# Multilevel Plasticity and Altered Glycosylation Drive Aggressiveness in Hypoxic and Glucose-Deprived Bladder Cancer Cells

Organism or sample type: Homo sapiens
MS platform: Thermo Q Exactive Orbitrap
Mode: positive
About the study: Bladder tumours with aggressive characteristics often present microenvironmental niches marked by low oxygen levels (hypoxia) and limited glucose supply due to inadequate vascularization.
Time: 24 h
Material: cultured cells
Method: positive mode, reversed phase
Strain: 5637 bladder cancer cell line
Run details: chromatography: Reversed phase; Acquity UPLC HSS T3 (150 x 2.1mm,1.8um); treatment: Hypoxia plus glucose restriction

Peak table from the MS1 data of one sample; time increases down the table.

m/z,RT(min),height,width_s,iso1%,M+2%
128.144,7.76,4.9e4,10,-,-
186.981,7.78,8.1e4,136,-,-
102.031,7.78,4.9e4,26,-,-
98.995,7.78,4.6e4,7,-,-
407.258,7.81,6.6e4,39,-,-
102.038,7.81,5.2e4,7,-,-
267.647,7.83,3.4e5,8,23,-
135.981,7.83,1.6e5,13,-,-
127.075,7.83,9.7e4,9,-,-
199.999,7.83,8.6e4,119,-,-
90.075,7.83,5.1e4,18,-,-
288.160,7.85,2.0e5,8,-,-
296.146,7.85,1.3e5,8,-,-
580.291,7.85,8.7e4,5,-,-
295.648,7.85,8.6e4,5,-,-
247.227,7.85,6.2e4,9,-,-
371.739,7.85,5.0e4,13,-,-
177.102,7.85,4.6e4,18,-,-
136.005,7.87,7.5e4,12,-,-
221.190,7.87,5.0e4,34,-,-
98.985,7.89,1.2e5,9,-,-
322.201,7.89,9.6e4,16,-,-
211.109,7.89,8.6e4,7,-,-
269.211,7.89,5.4e4,20,-,-
391.754,7.89,5.1e4,9,-,-
118.047,7.89,5.0e4,13,-,-
79.019,7.89,4.7e4,20,-,-
296.971,7.91,2.3e5,121,-,-
103.039,7.91,9.9e4,5,-,-
214.216,7.91,8.9e4,18,-,-
126.024,7.91,6.0e4,46,-,-
140.996,7.91,5.1e4,33,-,-
84.102,7.91,4.8e4,16,-,-
178.159,7.91,4.6e4,17,-,-
90.549,7.91,4.2e4,11,-,-
309.206,7.94,1.0e5,7,-,-
537.166,7.94,9.3e4,196,-,-
167.070,7.94,5.6e4,16,-,-
447.347,7.94,5.5e4,16,-,-
128.144,7.94,4.8e4,13,-,-
114.124,7.94,4.7e4,28,-,-
162.099,7.94,4.3e4,9,-,-
280.655,7.96,2.5e5,8,23,-
386.256,7.96,1.0e5,109,-,-
282.905,7.96,5.7e4,62,-,-
256.947,7.96,4.9e4,30,-,-
89.510,7.98,5.8e4,14,-,-
160.987,7.98,5.2e4,7,-,-
102.038,7.98,4.8e4,12,-,-
141.006,7.98,4.3e4,17,-,-
454.389,8.00,3.1e5,8,30,-
413.279,8.00,9.0e4,57,-,-
116.053,8.00,6.8e4,25,-,-
113.970,8.00,5.2e4,20,-,-
155.505,8.00,5.1e4,13,-,-
305.175,8.02,3.0e5,12,21,-
327.157,8.02,1.0e5,9,-,-
228.232,8.02,6.7e4,7,-,-
136.006,8.02,6.0e4,11,-,-
205.159,8.02,4.9e4,11,-,-
157.105,8.02,4.2e4,21,-,-
169.009,8.02,4.2e4,13,-,-
235.206,8.05,5.6e4,23,-,-
168.010,8.05,4.7e4,11,-,-
139.081,8.05,4.5e4,9,-,-
287.198,8.07,2.8e5,7,-,-
434.339,8.07,1.9e5,19,-,-
156.984,8.07,1.3e5,260,-,-
159.117,8.07,6.3e4,13,-,-
744.588,8.07,4.7e4,12,-,-
399.770,8.09,2.9e5,123,-,-
247.206,8.09,1.2e5,11,-,-
259.631,8.09,1.1e5,8,-,-
103.039,8.09,1.1e5,15,-,-
271.227,8.09,8.5e4,16,-,-
312.362,8.09,7.8e4,15,-,-
299.222,8.09,5.6e4,5,-,-
149.072,8.09,4.2e4,22,-,-
249.185,8.11,2.3e5,9,-,-
136.065,8.11,1.4e5,9,-,-
253.216,8.11,6.4e4,19,-,-
328.936,8.11,4.7e4,27,-,-
114.059,8.11,4.4e4,9,-,-
183.138,8.11,4.1e4,9,-,-
438.298,8.13,3.4e5,8,25,-
235.169,8.13,1.9e5,9,-,-
259.139,8.13,7.3e4,5,-,-
257.977,8.13,5.4e4,53,-,-
94.547,8.16,1.6e5,43,-,-
127.075,8.16,1.0e5,11,-,-
176.135,8.16,5.3e4,43,-,-
219.113,8.16,4.6e4,23,-,-
288.142,8.18,8.4e4,5,-,-
398.762,8.18,6.7e4,50,-,-
370.368,8.18,5.7e4,7,-,-
480.456,8.18,4.2e4,8,-,-
327.232,8.20,1.7e5,7,-,-
482.361,8.20,1.1e5,7,-,-
606.308,8.20,9.0e4,8,-,-
83.086,8.20,4.6e4,8,-,-
102.038,8.20,4.4e4,24,-,-
151.097,8.25,3.2e5,15,-,-
352.306,8.25,3.1e5,8,-,-
269.209,8.25,3.1e5,9,-,-
267.157,8.25,3.0e5,8,-,-
171.102,8.25,2.1e5,7,-,-
115.039,8.25,1.8e5,8,-,-
313.235,8.25,1.6e5,8,-,-
264.253,8.25,1.6e5,7,-,-
335.279,8.25,1.5e5,8,-,-
107.071,8.25,1.4e5,9,-,-
442.389,8.25,1.3e5,13,-,-
89.060,8.25,1.0e5,28,-,-
241.216,8.25,8.3e4,36,-,-
102.031,8.25,5.3e4,9,-,-
285.183,8.25,4.6e4,5,-,-
355.224,8.27,2.9e5,7,-,-
303.232,8.27,1.5e5,8,-,-
127.075,8.27,9.5e4,15,-,-
158.981,8.27,4.8e4,34,-,-
294.206,8.29,9.8e4,5,-,-
533.454,8.29,5.6e4,34,-,-
139.081,8.29,4.3e4,7,-,-
480.345,8.31,2.5e5,15,30,-
271.188,8.31,6.1e4,19,-,-
189.110,8.31,5.3e4,39,-,-
114.059,8.31,4.7e4,16,-,-
174.067,8.31,4.0e4,11,-,-
206.190,8.33,1.4e5,7,-,-
272.934,8.33,6.9e4,109,-,-
103.956,8.33,5.1e4,36,-,-
154.123,8.36,5.1e4,30,-,-
186.185,8.36,4.0e4,13,-,-
215.125,8.38,9.4e4,119,-,-
306.242,8.38,6.0e4,9,-,-
200.083,8.38,5.7e4,12,-,-
157.105,8.38,5.2e4,13,-,-
193.142,8.38,4.5e4,9,-,-
253.180,8.38,4.3e4,7,-,-
265.122,8.38,3.9e4,9,-,-
173.079,8.40,3.6e5,121,-,-
185.115,8.40,6.9e4,71,-,-
129.128,8.40,4.4e4,16,-,-
204.000,8.40,4.3e4,21,-,-
365.136,8.42,3.1e5,11,23,-
135.980,8.42,1.6e5,37,-,-
349.162,8.42,9.0e4,11,-,-
148.112,8.42,5.7e4,17,-,-
175.112,8.42,4.2e4,12,-,-
277.180,8.44,2.2e5,5,-,-
105.034,8.44,9.6e4,17,-,-
464.313,8.44,6.0e4,7,-,-
719.576,8.44,5.9e4,33,-,-
381.110,8.44,5.9e4,5,-,-
177.102,8.44,5.1e4,20,-,-
745.555,8.44,4.7e4,25,-,-
285.131,8.44,4.4e4,12,-,-
343.154,8.47,2.4e5,11,-,-
169.046,8.47,2.2e5,125,-,-
421.232,8.47,2.2e5,7,-,-
219.607,8.47,2.1e5,8,-,-
312.253,8.47,1.7e5,5,-,-
199.094,8.47,1.7e5,5,-,-
329.247,8.47,1.6e5,7,-,-
317.208,8.47,1.2e5,8,-,-
225.029,8.47,1.2e5,191,-,-
360.180,8.47,1.2e5,9,-,-
405.258,8.47,9.7e4,8,-,-
356.279,8.47,6.3e4,5,-,-
407.257,8.47,4.3e4,13,-,-
114.096,8.47,3.8e4,11,-,-
286.238,8.49,1.2e5,5,-,-
538.163,8.49,5.4e4,83,-,-
149.117,8.49,5.3e4,35,-,-
140.996,8.49,4.5e4,16,-,-
136.005,8.51,8.0e4,27,-,-
138.091,8.51,6.2e4,93,-,-
174.190,8.51,3.8e4,11,-,-
136.038,8.53,8.7e4,27,-,-
354.285,8.53,5.5e4,17,-,-
206.100,8.53,5.1e4,15,-,-
177.091,8.53,4.7e4,12,-,-
114.124,8.53,4.7e4,21,-,-
130.043,8.53,4.5e4,12,-,-
202.014,8.56,6.7e4,27,-,-
504.456,8.56,4.7e4,11,-,-
117.960,8.56,4.4e4,5,-,-
149.017,8.58,8.4e4,7,-,-
129.053,8.58,4.9e4,24,-,-
139.081,8.58,3.9e4,11,-,-
397.096,8.60,2.7e5,5,-,-
239.070,8.60,2.6e5,8,-,-
132.081,8.60,2.1e5,11,-,-
647.260,8.60,1.8e5,5,-,-
412.248,8.60,1.7e5,8,-,-
190.126,8.60,7.7e4,58,-,-
165.127,8.60,5.3e4,15,-,-
344.185,8.60,5.1e4,5,-,-
81.054,8.60,4.3e4,12,-,-
143.107,8.62,3.6e5,9,-,-
